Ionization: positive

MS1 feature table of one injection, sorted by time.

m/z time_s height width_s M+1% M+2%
102.129 901 1.3e1 9 - -
302.901 901 1.2e1 4 - -
592.584 901 3.1e1 6 - -
156.988 901 1.7e1 5 - -
112.967 901 8.9e0 2 - -
594.607 902 3.4e1 4 - -
564.541 902 3.2e1 6 - -
633.616 902 1.3e1 5 - -
540.201 902 1.0e1 5 - -
223.987 902 4.3e1 8 - -
241.886 902 2.5e1 10 - -
635.629 902 2.1e1 3 - -
639.137 902 2.1e1 3 - -
656.614 902 1.9e1 4 - -
663.656 902 1.7e1 4 - -
666.695 902 1.6e1 4 - -
336.323 903 3.3e1 4 - -
606.596 903 3.1e1 3 - -
453.781 903 2.4e1 2 - -
660.626 903 2.3e1 4 - -
676.672 903 1.5e1 10 - -
438.392 903 1.3e1 6 - -
608.614 903 3.7e1 9 - -
520.485 903 3.0e1 7 - -
647.638 903 1.9e1 5 - -
282.276 903 1.7e1 5 - -
167.993 903 1.5e1 8 - -
165.992 904 3.5e1 7 - -
581.580 904 1.6e1 4 - -
698.659 904 1.1e1 5 - -
644.620 904 2.6e1 8 - -
662.655 904 2.4e1 10 - -
518.479 904 2.1e1 4 - -
672.633 904 1.6e1 6 - -
572.506 904 1.6e1 4 - -
285.908 904 1.3e1 5 - -
622.628 905 3.7e1 8 - -
628.579 905 2.1e1 5 - -
448.260 905 2.0e1 5 - -
504.448 905 1.3e1 4 - -
456.451 905 1.3e1 5 - -
408.362 905 1.1e1 9 - -
335.281 905 9.0e0 5 - -
538.210 905 9.0e0 4 - -
142.991 905 4.0e1 27 - -
548.512 905 3.9e1 8 - -
520.494 905 3.3e1 5 - -
578.561 905 3.3e1 5 - -
494.471 905 3.0e1 9 46 -
617.576 905 1.6e1 4 - -
612.652 905 1.2e1 5 - -
109.520 905 1.1e1 4 - -
245.880 906 5.4e1 7 - -
634.628 906 3.7e1 3 - -
580.585 906 3.6e1 5 - -
632.599 906 3.4e1 4 59 -
588.545 906 3.1e1 3 - -
100.959 906 2.2e1 3 - -
484.487 906 2.0e1 5 - -
530.461 906 1.4e1 7 - -
524.522 906 4.4e1 12 - -
618.586 906 3.5e1 3 - -
596.612 906 3.4e1 5 - -
101.012 906 3.3e1 4 - -
576.547 906 3.0e1 6 - -
506.465 906 2.8e1 5 - -
565.550 906 2.8e1 5 - -
607.599 906 2.3e1 4 - -
167.988 906 1.8e1 9 - -
541.198 907 5.0e1 3 - -
550.528 907 4.2e1 7 - -
536.517 907 3.8e1 4 - -
636.627 907 3.1e1 8 - -
623.622 907 1.9e1 5 - -
527.416 907 8.6e0 4 - -
564.557 907 4.3e1 4 - -
590.569 907 3.2e1 3 - -
314.273 907 2.9e1 5 - -
518.470 907 2.0e1 4 - -
401.294 907 1.4e1 6 - -
302.895 907 1.1e1 3 - -
525.516 908 2.1e1 5 - -
466.424 908 1.9e1 4 - -
621.619 908 1.8e1 6 - -
686.657 908 1.8e1 6 - -
601.548 908 1.6e1 5 - -
124.962 908 1.5e1 13 - -
527.542 908 1.1e1 4 - -
508.487 908 4.1e1 18 - -
597.617 908 1.8e1 3 - -
182.191 908 1.6e1 9 - -
542.219 908 1.5e1 2 - -
519.476 908 1.5e1 4 - -
687.149 908 1.4e1 4 - -
655.615 908 1.3e1 5 - -
677.662 908 1.2e1 4 - -
592.577 909 3.6e1 9 - -
467.277 909 3.1e1 4 - -
546.495 909 2.8e1 5 - -
586.534 909 2.6e1 10 - -
117.963 909 2.6e1 9 - -
579.562 909 1.9e1 6 - -
625.635 909 1.4e1 5 - -
138.981 909 3.7e1 12 - -
574.527 909 2.6e1 3 - -
551.535 909 2.2e1 3 - -
581.596 909 2.0e1 4 - -
577.560 909 1.9e1 7 - -
183.968 909 1.5e1 6 - -
401.285 909 1.5e1 4 - -
688.669 909 1.5e1 4 - -
154.969 909 1.0e1 5 - -
215.893 909 1.0e1 5 - -
145.957 910 6.0e1 44 - -
538.533 910 5.3e1 13 - -
101.508 910 4.6e1 24 - -
511.507 910 2.0e1 6 - -
656.615 910 1.8e1 4 - -
547.510 910 1.7e1 7 - -
223.989 910 3.8e1 10 - -
588.539 910 3.5e1 3 - -
634.617 910 3.2e1 4 - -
102.507 910 1.8e1 4 - -
542.547 910 1.2e1 4 - -
161.970 910 7.1e0 3 - -
650.647 911 3.3e1 5 - -
602.560 911 3.2e1 5 - -
113.968 911 2.1e1 7 - -
712.680 911 1.0e1 3 - -
457.339 911 8.1e0 3 - -
546.507 911 3.6e1 7 - -
560.519 911 3.4e1 9 - -
114.016 911 3.0e1 19 - -
447.257 911 2.6e1 3 - -
607.588 911 2.2e1 4 - -
591.564 911 1.9e1 4 - -
103.959 911 1.6e1 3 - -
128.952 911 9.1e0 6 - -
522.495 912 5.1e1 5 - -
594.591 912 4.9e1 11 - -
138.979 912 4.7e1 14 - -
582.593 912 3.4e1 4 - -
146.983 912 2.8e1 5 - -
100.956 912 2.7e1 3 - -
603.570 912 2.2e1 10 - -
507.469 912 1.7e1 6 - -
545.483 912 1.6e1 4 - -
102.089 912 1.1e1 5 - -
604.580 912 3.8e1 5 - -
596.602 912 3.4e1 7 - -
577.546 912 2.7e1 6 - -
492.460 912 2.3e1 5 - -
567.560 912 1.9e1 5 - -
702.538 912 1.1e1 4 - -
562.525 913 4.6e1 6 - -
590.556 913 3.7e1 6 - -
506.472 913 2.9e1 15 - -
543.194 913 2.8e1 7 - -
505.249 913 1.8e1 5 - -
101.966 913 1.7e1 8 - -
639.652 913 1.6e1 5 - -
550.522 913 4.3e1 7 - -
646.619 913 3.8e1 6 - -
525.511 913 2.5e1 5 - -
549.509 913 2.2e1 4 - -
563.536 913 2.2e1 3 - -
665.673 913 2.0e1 7 - -
483.465 913 1.7e1 4 - -
624.638 914 4.4e1 6 - -
662.663 914 2.7e1 4 - -
561.510 914 2.4e1 7 - -
586.523 914 2.4e1 6 - -
494.812 914 2.3e1 5 - -
532.488 914 2.3e1 6 - -
611.632 914 2.2e1 5 - -
689.663 914 1.5e1 4 - -
536.516 914 4.7e1 4 - -
543.206 914 3.3e1 11 - -
498.496 914 3.0e1 14 - -
660.637 914 2.7e1 8 - -
542.204 914 2.3e1 8 - -
535.508 914 2.2e1 7 - -
643.132 914 1.6e1 6 - -
927.250 914 1.6e1 9 - -
648.640 915 4.1e1 16 - -
508.476 915 3.8e1 5 - -
622.614 915 3.6e1 5 - -
482.466 915 3.0e1 3 - -
617.585 915 1.7e1 8 - -
559.488 915 1.5e1 4 - -
103.954 915 1.2e1 3 - -
147.950 915 1.0e1 3 - -
600.535 915 2.8e1 4 - -
644.609 915 2.8e1 3 - -
607.599 915 2.6e1 5 - -
117.960 915 2.3e1 13 - -
612.543 915 2.0e1 3 - -
487.358 915 1.6e1 3 - -
524.516 916 5.7e1 16 - -
534.495 916 4.7e1 6 - -
